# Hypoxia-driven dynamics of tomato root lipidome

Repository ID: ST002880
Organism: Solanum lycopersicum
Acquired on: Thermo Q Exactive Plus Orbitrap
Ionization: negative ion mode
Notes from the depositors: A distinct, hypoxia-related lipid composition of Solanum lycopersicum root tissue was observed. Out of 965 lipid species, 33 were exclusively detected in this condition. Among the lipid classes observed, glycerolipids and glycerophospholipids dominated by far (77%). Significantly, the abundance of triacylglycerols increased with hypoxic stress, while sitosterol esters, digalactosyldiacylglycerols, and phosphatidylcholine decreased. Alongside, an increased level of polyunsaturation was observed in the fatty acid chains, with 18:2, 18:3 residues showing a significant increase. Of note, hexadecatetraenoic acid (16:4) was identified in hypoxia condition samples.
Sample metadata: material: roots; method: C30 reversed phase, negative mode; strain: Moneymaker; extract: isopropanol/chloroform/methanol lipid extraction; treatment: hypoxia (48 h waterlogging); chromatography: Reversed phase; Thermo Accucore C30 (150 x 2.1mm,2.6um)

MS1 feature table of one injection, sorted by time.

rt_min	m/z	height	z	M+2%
38.62	144.9282	1.0e5	-	-
38.62	144.9787	9.3e4	-	-
38.63	147.9201	2.1e5	-	-
38.63	115.9227	1.0e5	-	-
38.63	144.9270	7.2e4	-	-
38.64	151.9878	6.9e4	-	-
38.66	193.9306	8.3e4	-	-
38.67	134.8936	3.6e5	-	-
38.67	115.8798	9.2e4	-	-
38.68	131.0337	3.8e5	-	-
38.68	159.0652	3.7e5	-	-
38.68	293.1760	3.4e5	-	-
38.68	117.0179	2.9e5	-	-
38.68	279.0721	1.3e5	-	-
38.68	128.0340	1.2e5	-	-
38.68	171.0653	1.2e5	-	-
38.68	201.1125	1.1e5	-	-
38.68	185.0811	1.0e5	-	-
38.68	135.8936	8.8e4	-	-
38.68	163.0239	8.4e4	-	-
38.68	112.9801	6.7e4	-	-
38.68	221.0814	6.5e4	-	-
38.72	115.9158	9.0e4	-	-
38.75	293.1760	2.3e5	-	-
38.75	186.1128	1.1e5	-	-
38.75	188.1002	7.3e4	-	-
38.78	115.9150	1.0e5	-	-
38.78	144.9164	9.9e4	-	-
38.78	144.8671	7.1e4	-	-
38.79	117.9177	4.1e5	-	-
38.82	144.9788	8.0e4	-	-
38.85	117.9350	5.6e5	-	-
38.85	131.9144	2.8e5	-	-
38.86	118.9228	4.6e5	-	-
38.86	100.9245	3.3e5	-	-
38.86	130.9277	2.3e5	-	-
38.86	134.9206	1.2e5	-	-
38.86	118.9314	8.3e4	-	-
38.87	160.9173	3.4e5	-	-
38.87	101.9400	1.9e5	-	-
38.87	144.9168	8.8e4	-	-
38.89	115.8791	8.3e4	-	-
38.89	144.8660	7.7e4	-	-
38.90	131.9144	3.1e5	-	-
38.98	117.9349	5.3e5	-	-
38.98	115.9157	8.0e4	-	-
38.98	117.9237	1.1e5	-	-
38.98	115.8789	7.6e4	-	-
38.98	144.8658	7.0e4	-	-
39.00	117.9177	3.5e5	-	-
39.00	193.9305	7.5e4	-	-
39.01	115.9153	8.1e4	-	-
39.01	115.9592	8.4e4	-	-
39.01	144.9780	7.4e4	-	-
39.04	113.9249	5.5e5	-	-
39.04	117.9177	3.3e5	-	-
39.05	117.9349	4.9e5	-	-
39.06	100.9245	3.0e5	-	-
39.06	144.9798	6.2e4	-	-
39.10	117.9350	5.2e5	-	-
39.10	117.9177	3.3e5	-	-
39.10	131.9144	2.7e5	-	-
39.10	115.9154	1.0e5	-	-
39.13	113.0230	7.3e4	-	-
39.15	117.9350	4.8e5	-	-
39.15	115.8795	8.7e4	-	-
39.16	117.9177	3.1e5	-	-
39.16	115.9152	8.1e4	-	-
39.17	134.8934	3.7e5	-	-
39.24	131.9144	2.5e5	-	-
39.26	117.9350	4.6e5	-	-
39.27	113.9249	5.6e5	-	-
39.27	134.8934	4.3e5	-	-
39.27	115.9154	8.7e4	-	-
39.27	144.9164	8.7e4	-	-
39.27	115.8798	8.3e4	-	-
39.28	117.9177	3.1e5	-	-
39.28	144.9174	7.5e4	-	-
39.29	101.9227	9.7e4	-	-
39.29	115.9594	7.7e4	-	-
39.29	115.9158	7.4e4	-	-
39.29	144.9783	7.1e4	-	-
39.32	117.9350	4.8e5	-	-
39.32	100.9245	3.2e5	-	-
39.32	131.9144	2.6e5	-	-
39.35	113.9249	5.4e5	-	-
39.35	100.9245	2.9e5	-	-
39.35	115.8792	7.6e4	-	-
39.38	144.9165	7.3e4	-	-
39.38	144.8660	6.6e4	-	-
39.38	134.8936	3.2e5	-	-
39.39	131.9144	2.4e5	-	-
39.40	115.9151	7.3e4	-	-
39.40	117.9177	3.3e5	-	-
39.40	144.8656	6.9e4	-	-
39.42	115.9159	7.6e4	-	-
39.43	131.9144	2.2e5	-	-
39.47	144.9167	7.0e4	-	-
39.47	100.9245	2.9e5	-	-
39.49	117.9177	2.9e5	-	-
